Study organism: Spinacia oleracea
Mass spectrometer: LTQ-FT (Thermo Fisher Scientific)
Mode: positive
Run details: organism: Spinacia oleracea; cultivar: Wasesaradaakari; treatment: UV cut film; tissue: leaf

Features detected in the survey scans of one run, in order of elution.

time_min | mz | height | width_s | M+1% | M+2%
0.29 | 812.422 | 1.3e4 | 10 | - | -
0.29 | 614.249 | 8.4e3 | 9 | - | -
0.29 | 691.023 | 8.0e3 | 12 | - | -
1.64 | 308.001 | 1.4e4 | 12 | 8 | -
1.64 | 1360.770 | 1.3e4 | 10 | 143 | -
2.58 | 308.001 | 1.3e4 | 66 | 13 | 84
2.58 | 1360.771 | 1.0e4 | 17 | 167 | -
4.69 | 308.001 | 1.3e4 | 13 | 12 | 106
4.69 | 1360.769 | 1.0e4 | 10 | 168 | -
6.23 | 399.145 | 2.8e4 | 7 | - | -
6.23 | 691.032 | 2.7e4 | 7 | - | -
6.23 | 614.254 | 2.5e4 | 7 | - | -
6.23 | 789.747 | 2.0e4 | 7 | - | -
6.23 | 552.830 | 1.9e4 | 7 | - | -
6.23 | 460.695 | 1.3e4 | 7 | - | -
6.23 | 552.819 | 1.0e4 | 10 | - | -
6.23 | 368.560 | 9.1e3 | 9 | - | -
6.32 | 343.124 | 1.2e4 | 15 | - | -
6.35 | 361.134 | 9.0e3 | 8 | - | -
6.39 | 490.177 | 1.3e4 | 10 | - | -
6.42 | 381.080 | 2.2e4 | 10 | - | -
6.42 | 384.150 | 2.1e4 | 10 | - | -
6.42 | 376.038 | 1.9e4 | 15 | 20 | -
6.42 | 361.134 | 1.5e4 | 8 | - | -
6.42 | 342.140 | 8.7e3 | 10 | - | -
6.45 | 378.035 | 2.3e4 | 15 | 18 | 26
6.45 | 610.285 | 1.8e4 | 13 | 20 | -
6.45 | 691.070 | 1.3e4 | 10 | - | -
6.45 | 543.133 | 9.6e3 | 8 | - | -
6.48 | 1101.697 | 1.6e4 | 13 | - | -
6.60 | 118.086 | 2.6e4 | 10 | - | -
6.63 | 418.164 | 2.8e4 | 14 | - | -
6.63 | 425.283 | 2.6e4 | 9 | - | -
6.63 | 352.237 | 2.4e4 | 7 | - | -
6.63 | 394.865 | 2.2e4 | 10 | - | -
6.63 | 325.201 | 2.1e4 | 8 | - | -
6.63 | 502.608 | 1.8e4 | 9 | - | -
6.63 | 325.209 | 1.5e4 | 18 | - | -
6.78 | 495.114 | 2.4e4 | 6 | - | -
6.84 | 323.074 | 1.2e4 | 8 | - | -
6.86 | 345.517 | 2.2e4 | 12 | - | -
6.86 | 157.097 | 2.0e4 | 10 | - | -
6.86 | 327.692 | 1.8e4 | 8 | - | -
6.86 | 1216.762 | 1.5e4 | 8 | - | -
6.86 | 325.192 | 1.2e4 | 10 | - | -
6.86 | 532.224 | 1.1e4 | 12 | - | -
6.86 | 810.892 | 8.1e3 | 14 | - | -
6.89 | 233.150 | 2.6e4 | 12 | - | -
6.89 | 425.255 | 2.4e4 | 12 | - | -
6.89 | 724.343 | 2.3e4 | 8 | - | -
6.89 | 394.870 | 1.8e4 | 12 | - | -
6.89 | 368.554 | 1.8e4 | 14 | - | -
6.89 | 157.097 | 1.6e4 | 7 | - | -
6.89 | 425.244 | 1.4e4 | 14 | - | -
6.92 | 364.269 | 2.4e4 | 12 | - | -
6.92 | 614.226 | 2.1e4 | 10 | - | -
6.92 | 272.134 | 1.7e4 | 7 | - | -
6.92 | 325.194 | 1.1e4 | 10 | - | -
6.92 | 368.544 | 1.0e4 | 10 | - | -
6.94 | 502.570 | 2.3e4 | 13 | - | -
6.94 | 502.560 | 1.1e4 | 5 | - | -
6.97 | 1044.385 | 2.3e4 | 20 | - | -
7.00 | 789.777 | 1.4e4 | 12 | - | -
7.00 | 488.169 | 9.6e3 | 11 | - | -
7.00 | 249.206 | 8.8e3 | 9 | - | -
7.03 | 1369.977 | 1.4e4 | 13 | 39 | -
7.03 | 289.092 | 1.3e4 | 11 | - | -
7.06 | 811.273 | 2.0e4 | 13 | - | -
7.06 | 204.087 | 1.3e4 | 17 | - | -
7.06 | 1117.389 | 1.1e4 | 9 | 100 | -
7.06 | 384.151 | 9.8e3 | 7 | - | -
7.06 | 204.086 | 9.7e3 | 13 | - | -
7.09 | 289.092 | 1.3e4 | 9 | - | -
7.09 | 268.085 | 1.0e4 | 11 | - | -
7.09 | 342.140 | 9.9e3 | 9 | - | -
7.12 | 614.263 | 2.4e4 | 9 | - | -
7.12 | 1198.919 | 2.1e4 | 13 | 30 | -
7.12 | 361.134 | 1.5e4 | 13 | - | -
7.12 | 1199.420 | 1.3e4 | 13 | - | -
7.12 | 363.069 | 1.3e4 | 13 | - | -
7.12 | 368.558 | 1.3e4 | 27 | - | -
7.12 | 610.202 | 1.2e4 | 13 | - | -
7.12 | 1029.362 | 1.2e4 | 15 | - | -
7.12 | 867.239 | 1.1e4 | 7 | - | -
7.12 | 1279.947 | 8.7e3 | 9 | 85 | -
7.16 | 829.283 | 2.0e4 | 13 | 32 | -
7.16 | 1279.444 | 1.5e4 | 8 | 50 | -
7.16 | 225.060 | 8.4e3 | 9 | - | -
7.19 | 1009.348 | 2.7e4 | 9 | 42 | -
7.19 | 1227.368 | 2.2e4 | 9 | 50 | -
7.19 | 1189.914 | 1.1e4 | 8 | - | -
7.19 | 1108.385 | 8.7e3 | 17 | 93 | -
7.22 | 394.880 | 1.6e4 | 16 | - | -
7.22 | 460.693 | 1.5e4 | 25 | - | -
7.22 | 1026.376 | 1.3e4 | 8 | - | -
7.25 | 263.017 | 2.9e4 | 11 | - | -
7.25 | 552.836 | 2.1e4 | 29 | - | -
7.25 | 1139.655 | 1.6e4 | 9 | 53 | -
7.25 | 1206.439 | 1.4e4 | 9 | - | -
7.25 | 460.698 | 1.3e4 | 23 | - | -
